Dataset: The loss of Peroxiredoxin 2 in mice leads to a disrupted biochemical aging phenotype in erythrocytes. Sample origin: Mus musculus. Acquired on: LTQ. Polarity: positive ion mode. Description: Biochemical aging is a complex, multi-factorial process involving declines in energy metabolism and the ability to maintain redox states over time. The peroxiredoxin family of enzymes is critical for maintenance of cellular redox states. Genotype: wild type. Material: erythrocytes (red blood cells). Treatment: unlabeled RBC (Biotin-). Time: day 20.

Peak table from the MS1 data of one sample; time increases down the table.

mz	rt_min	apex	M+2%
459.1	5.12	4.4e4	-
309.3	5.12	4.1e4	-
310.1	5.12	3.9e4	-
650.6	5.12	3.1e4	-
614.3	5.12	2.5e4	-
457.2	5.12	2.4e4	-
552.9	5.12	2.4e4	-
824.4	5.12	2.3e4	-
799.4	5.12	2.3e4	-
800.6	5.12	2.2e4	-
840.0	5.12	2.0e4	-
733.8	5.12	1.9e4	-
520.3	5.12	1.9e4	-
266.1	5.12	1.8e4	-
530.3	5.12	1.7e4	-
471.2	5.12	1.7e4	-
507.4	5.12	1.5e4	-
451.5	5.12	1.4e4	-
652.4	5.12	1.1e4	-
399.2	5.12	6.3e4	-
810.6	5.12	5.5e4	-
477.4	5.12	3.0e4	-
458.0	5.12	2.4e4	-
444.3	5.12	1.8e4	-
615.2	5.12	1.6e4	-
608.4	5.12	1.5e4	-
358.4	5.13	6.8e4	-
273.1	5.13	4.8e4	-
452.4	5.13	3.0e4	-
664.5	5.13	3.0e4	-
663.5	5.13	2.8e4	-
658.4	5.13	2.6e4	-
707.5	5.13	2.3e4	-
853.5	5.13	2.2e4	-
802.1	5.13	2.0e4	-
782.5	5.13	1.9e4	-
578.5	5.13	1.7e4	-
534.3	5.13	1.3e4	-
858.9	5.14	7.2e4	-
655.4	5.14	4.8e4	-
619.5	5.14	4.2e4	-
858.4	5.14	3.6e4	-
414.4	5.14	3.5e4	-
378.3	5.14	3.5e4	-
783.6	5.14	3.0e4	-
451.8	5.14	2.6e4	-
775.5	5.14	2.4e4	-
609.9	5.14	2.4e4	-
265.2	5.14	2.0e4	-
308.2	5.14	2.0e4	-
548.3	5.14	2.0e4	-
526.9	5.14	2.0e4	-
524.0	5.14	1.8e4	-
497.5	5.14	1.6e4	-
728.6	5.14	1.6e4	-
771.8	5.14	1.5e4	-
566.4	5.14	1.4e4	-
436.0	5.14	7.5e4	-
244.2	5.14	7.1e4	-
510.2	5.14	6.7e4	-
388.3	5.14	6.4e4	-
306.1	5.14	5.3e4	-
258.1	5.14	5.2e4	-
272.1	5.14	5.2e4	-
512.2	5.14	5.0e4	-
316.1	5.14	4.7e4	-
748.4	5.14	4.4e4	-
257.2	5.14	4.0e4	-
679.1	5.14	3.9e4	-
271.2	5.14	3.8e4	-
221.2	5.14	3.6e4	-
211.1	5.14	3.2e4	-
480.1	5.14	3.1e4	-
334.1	5.14	3.0e4	-
470.3	5.14	2.2e4	-
572.4	5.14	2.1e4	-
833.5	5.14	1.7e4	-
463.3	5.14	1.7e4	-
741.9	5.14	1.6e4	-
832.1	5.14	1.5e4	-
485.2	5.14	1.5e4	-
482.3	5.14	1.1e4	-
724.3	5.15	3.9e4	-
335.3	5.15	3.2e4	-
829.6	5.15	3.0e4	-
386.4	5.15	2.6e4	-
826.9	5.15	2.6e4	-
380.1	5.15	2.2e4	-
803.8	5.15	1.9e4	-
565.3	5.15	1.7e4	-
715.4	5.15	1.6e4	-
134.2	5.15	1.6e4	-
779.5	5.15	1.1e4	-
387.2	5.16	7.4e4	-
409.2	5.16	5.7e4	-
364.1	5.16	5.4e4	-
320.3	5.16	5.3e4	-
718.5	5.16	4.0e4	-
351.2	5.16	3.1e4	-
754.5	5.16	3.1e4	-
537.0	5.16	3.1e4	-
348.1	5.16	2.9e4	-
671.8	5.16	2.8e4	-
296.1	5.16	2.7e4	-
676.5	5.16	2.7e4	-
803.4	5.16	2.2e4	-
576.4	5.16	1.8e4	-
603.1	5.16	1.6e4	-
640.3	5.16	1.2e4	-
695.9	5.16	8.1e4	-
319.5	5.16	7.9e4	-
541.7	5.16	7.3e4	-
543.8	5.16	6.4e4	-
784.5	5.16	6.3e4	-
329.2	5.16	5.8e4	-
243.2	5.16	5.2e4	-
292.2	5.16	5.2e4	-
504.4	5.16	5.1e4	-
328.2	5.16	4.6e4	-
505.4	5.16	4.2e4	-
337.2	5.16	3.9e4	-
860.0	5.16	3.9e4	-
318.2	5.16	3.4e4	-
781.5	5.16	3.0e4	-
672.9	5.16	2.8e4	-
560.6	5.16	2.4e4	-
194.2	5.16	2.3e4	-
381.3	5.16	2.2e4	-
545.1	5.16	2.2e4	-
483.1	5.16	1.8e4	-
639.4	5.16	1.6e4	-
468.3	5.17	6.5e4	-
511.1	5.17	6.5e4	-
433.6	5.17	4.7e4	-
276.1	5.17	4.7e4	-
616.3	5.17	3.1e4	-
540.2	5.17	3.0e4	-
464.3	5.17	2.8e4	-
753.7	5.17	2.8e4	-
621.5	5.17	2.6e4	-
509.3	5.17	2.3e4	-
596.3	5.17	1.9e4	-
350.3	5.18	3.8e4	-
317.2	5.18	2.5e4	-
827.6	5.18	2.2e4	-
744.4	5.18	2.1e4	-
840.2	5.18	1.8e4	-
766.4	5.18	1.5e4	-
692.1	5.18	1.3e4	-
472.3	5.18	5.2e4	-
855.1	5.18	1.8e4	-
721.7	5.18	1.7e4	-
611.2	5.18	1.3e4	-
780.5	5.19	5.7e4	-
341.3	5.19	5.7e4	-
808.5	5.19	5.0e4	-
352.2	5.19	3.6e4	-
458.1	5.19	3.1e4	-
832.5	5.19	3.1e4	-
123.1	5.19	1.8e4	-
463.8	5.19	7.0e4	-
376.3	5.19	6.5e4	-
378.6	5.19	6.4e4	-
776.3	5.19	5.8e4	-
739.5	5.19	5.6e4	-
407.4	5.19	4.9e4	-
742.2	5.19	4.5e4	-
547.4	5.19	4.3e4	-
755.6	5.19	4.1e4	-
693.8	5.19	3.8e4	-
467.2	5.19	3.7e4	-
677.5	5.19	2.9e4	-
770.5	5.19	2.8e4	-
728.2	5.19	2.7e4	-
535.3	5.19	2.3e4	-
663.5	5.19	2.3e4	-
517.3	5.19	2.1e4	-
321.4	5.20	7.6e4	-
724.3	5.20	6.7e4	-
768.4	5.20	5.5e4	-
411.7	5.20	5.3e4	-
342.3	5.20	5.3e4	-
374.4	5.20	5.2e4	-
666.8	5.20	4.2e4	-
838.1	5.20	4.1e4	-
406.3	5.20	3.1e4	-
800.3	5.20	2.7e4	-
729.3	5.20	2.7e4	-
610.4	5.20	1.7e4	-
192.1	5.20	1.7e4	-
145.1	5.20	1.5e4	-
870.3	5.20	1.3e4	-
497.3	5.20	1.3e4	-
740.1	5.21	8.2e4	-
836.1	5.21	4.9e4	-
490.5	5.21	3.5e4	-
476.7	5.21	3.0e4	-
614.1	5.21	1.8e4	-
686.1	5.21	1.5e4	-
604.5	5.21	1.5e4	-
